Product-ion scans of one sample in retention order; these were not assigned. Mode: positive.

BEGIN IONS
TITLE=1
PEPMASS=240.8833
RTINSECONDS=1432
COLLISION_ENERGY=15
152.899 100
132.906 83
152.923 81
144.938 72
100.110 60
176.172 58
156.897 55
148.924 51
138.041 47
111.928 45
142.915 38
138.888 37
136.886 36
222.906 36
206.903 34
127.027 30
149.907 30
138.025 28
END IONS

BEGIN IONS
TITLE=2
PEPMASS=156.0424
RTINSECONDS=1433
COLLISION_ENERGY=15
140.203 100
100.954 76
138.962 76
END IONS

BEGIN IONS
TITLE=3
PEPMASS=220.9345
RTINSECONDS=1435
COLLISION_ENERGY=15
133.912 100
134.913 72
152.923 38
135.079 28
132.904 26
169.929 24
173.096 21
174.095 21
162.922 20
134.906 19
135.046 19
155.155 18
163.964 18
137.966 17
119.047 16
204.084 16
205.090 16
151.923 15
END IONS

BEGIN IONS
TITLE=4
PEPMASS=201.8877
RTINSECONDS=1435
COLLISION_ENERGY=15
163.925 100
116.941 96
165.924 79
167.920 79
116.935 77
156.961 72
125.073 64
144.866 48
116.929 45
END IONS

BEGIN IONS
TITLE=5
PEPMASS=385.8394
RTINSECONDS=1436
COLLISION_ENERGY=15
301.840 100
260.872 75
209.873 62
338.868 57
132.904 56
339.282 54
241.855 52
283.794 52
256.854 44
324.830 41
232.845 40
266.854 40
317.845 40
184.887 38
222.878 36
151.034 36
204.843 35
265.811 35
END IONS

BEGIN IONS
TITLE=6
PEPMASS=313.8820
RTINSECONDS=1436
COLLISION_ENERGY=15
209.873 100
234.835 85
117.942 80
245.859 72
211.868 71
251.825 71
171.863 69
178.871 67
210.883 66
218.081 61
191.848 59
235.848 55
189.844 54
187.831 51
280.799 51
233.838 49
213.861 48
235.855 48
END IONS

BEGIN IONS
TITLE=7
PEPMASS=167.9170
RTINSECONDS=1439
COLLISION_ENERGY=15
134.943 100
134.995 63
123.968 54
110.954 49
150.905 46
153.065 44
120.952 39
133.904 34
END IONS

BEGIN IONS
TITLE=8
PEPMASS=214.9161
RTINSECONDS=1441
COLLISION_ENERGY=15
150.917 100
136.904 77
188.126 52
198.875 45
133.911 44
117.926 44
108.999 39
151.919 39
149.908 37
201.097 37
204.871 31
131.083 30
193.940 30
111.894 28
115.055 28
184.075 28
144.867 27
155.857 27
END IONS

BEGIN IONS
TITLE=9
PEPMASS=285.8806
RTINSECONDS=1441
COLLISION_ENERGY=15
209.871 100
209.877 76
227.883 63
210.881 25
161.912 16
210.874 16
172.861 12
205.843 11
118.963 11
251.900 10
168.929 10
229.876 10
118.922 10
229.884 9
156.892 9
221.883 9
228.882 9
211.881 9
END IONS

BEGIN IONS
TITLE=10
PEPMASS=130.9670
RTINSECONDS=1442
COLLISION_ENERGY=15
120.222 100
END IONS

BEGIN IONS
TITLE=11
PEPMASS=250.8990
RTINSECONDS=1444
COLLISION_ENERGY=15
150.915 100
132.901 48
151.922 45
135.119 41
132.905 39
152.920 39
149.912 36
225.108 34
199.928 33
178.910 29
141.086 28
193.910 27
163.958 26
118.043 25
148.923 25
182.925 25
176.896 24
143.897 23
END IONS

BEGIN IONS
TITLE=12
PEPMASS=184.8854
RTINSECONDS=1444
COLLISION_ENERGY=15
132.905 100
148.923 95
149.903 90
149.910 61
132.901 54
128.906 51
134.893 42
END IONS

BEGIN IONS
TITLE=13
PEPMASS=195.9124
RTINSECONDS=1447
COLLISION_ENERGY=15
173.949 100
120.956 67
139.040 53
106.946 28
130.151 24
156.965 23
138.952 20
183.084 20
154.976 19
149.906 18
END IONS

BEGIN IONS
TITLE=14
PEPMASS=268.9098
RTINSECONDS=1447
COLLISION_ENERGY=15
212.879 100
224.907 88
192.873 78
205.864 63
206.923 54
234.869 53
235.895 47
251.869 40
136.061 38
161.204 38
134.922 34
171.860 32
194.864 31
206.940 29
148.923 28
182.928 28
209.877 27
137.871 26
END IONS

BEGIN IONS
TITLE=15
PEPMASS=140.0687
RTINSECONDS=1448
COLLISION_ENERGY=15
134.533 100
117.021 62
140.067 62
121.040 58
END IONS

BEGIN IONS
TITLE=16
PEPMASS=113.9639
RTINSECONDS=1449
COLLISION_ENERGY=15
113.883 100
END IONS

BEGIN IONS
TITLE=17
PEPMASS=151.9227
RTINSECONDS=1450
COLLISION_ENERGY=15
128.734 100
113.968 81
103.897 50
121.015 50
135.638 50
END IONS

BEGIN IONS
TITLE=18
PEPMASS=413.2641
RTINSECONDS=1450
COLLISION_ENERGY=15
327.805 100
357.804 88
269.823 84
298.830 84
378.264 84
334.788 81
368.749 79
229.869 77
286.863 72
318.812 70
325.819 70
301.143 69
234.810 67
304.780 67
189.020 63
260.777 63
263.810 63
293.833 63
END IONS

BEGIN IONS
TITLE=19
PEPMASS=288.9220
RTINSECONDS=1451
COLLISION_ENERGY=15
210.878 100
213.021 86
212.885 79
192.876 59
232.828 59
229.873 51
128.873 49
156.889 47
221.959 47
148.940 39
210.867 38
202.842 37
202.917 37
254.840 37
182.863 37
157.877 34
230.833 34
172.054 34
END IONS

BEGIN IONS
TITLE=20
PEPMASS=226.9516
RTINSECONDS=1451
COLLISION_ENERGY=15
167.917 100
132.904 97
149.908 89
150.913 77
150.918 50
151.907 34
140.907 30
133.913 29
155.087 23
201.182 23
190.938 23
116.931 22
151.914 21
151.922 21
201.069 20
190.933 19
132.976 18
149.919 17
END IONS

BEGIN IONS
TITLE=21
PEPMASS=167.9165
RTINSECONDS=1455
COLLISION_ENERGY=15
122.958 100
134.942 95
153.072 93
148.841 89
END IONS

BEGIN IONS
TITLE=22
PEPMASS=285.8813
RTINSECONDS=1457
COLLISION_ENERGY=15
209.873 100
227.884 27
210.871 19
235.217 13
210.882 13
250.905 9
176.877 9
191.785 8
211.867 8
212.868 7
228.887 7
245.894 6
229.878 6
107.953 5
136.065 5
210.191 5
227.904 4
200.898 4
END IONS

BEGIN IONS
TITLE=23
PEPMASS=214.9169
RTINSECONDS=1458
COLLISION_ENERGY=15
149.907 100
151.924 50
132.901 45
112.923 40
183.135 34
136.000 33
134.903 31
154.990 31
116.932 30
151.930 29
174.909 21
107.856 20
156.860 20
END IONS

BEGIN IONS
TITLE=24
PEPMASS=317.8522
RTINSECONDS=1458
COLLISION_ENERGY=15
216.836 100
132.904 67
255.862 66
156.944 64
274.333 59
203.993 50
210.826 41
251.855 41
107.955 38
195.841 37
183.055 36
266.906 36
233.828 35
233.835 34
196.922 33
229.861 33
254.883 31
153.911 30
END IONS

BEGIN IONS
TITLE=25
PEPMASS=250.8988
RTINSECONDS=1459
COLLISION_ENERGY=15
149.908 100
133.912 79
185.931 45
150.906 37
128.887 36
187.830 36
190.933 34
149.903 28
176.901 27
181.096 27
208.882 27
217.038 27
144.928 25
180.926 25
151.193 24
160.880 24
128.930 24
167.919 23
END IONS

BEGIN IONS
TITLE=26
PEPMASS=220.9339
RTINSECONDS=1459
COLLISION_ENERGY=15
133.914 100
150.913 61
147.916 55
108.070 48
132.903 44
144.908 43
151.922 41
205.101 37
130.894 35
134.917 33
149.930 33
134.908 31
156.860 31
141.921 30
153.920 30
111.893 28
112.921 28
133.905 28
END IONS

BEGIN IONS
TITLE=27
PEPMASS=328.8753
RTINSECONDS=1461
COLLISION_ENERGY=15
249.838 100
249.829 73
269.844 68
287.848 64
320.019 55
267.838 53
205.865 50
217.841 44
232.831 44
247.936 43
154.962 40
287.856 39
189.831 37
271.266 34
286.186 34
181.914 30
196.867 30
203.081 29
END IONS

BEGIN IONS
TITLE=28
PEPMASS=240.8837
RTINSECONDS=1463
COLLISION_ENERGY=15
133.915 100
172.863 67
171.866 58
140.875 56
152.964 56
204.902 56
198.933 35
199.855 35
136.904 34
190.073 33
134.917 31
132.901 29
134.904 29
160.887 29
136.909 18
END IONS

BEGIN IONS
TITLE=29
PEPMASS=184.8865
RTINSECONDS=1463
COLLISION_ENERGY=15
122.958 100
149.908 97
140.969 55
132.901 45
132.907 44
143.086 32
120.955 32
156.979 26
END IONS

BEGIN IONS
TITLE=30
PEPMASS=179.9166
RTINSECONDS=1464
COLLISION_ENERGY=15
134.942 100
138.966 97
121.952 88
128.910 62
154.065 62
120.954 56
END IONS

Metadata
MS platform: Waters SYNAPT G2-S
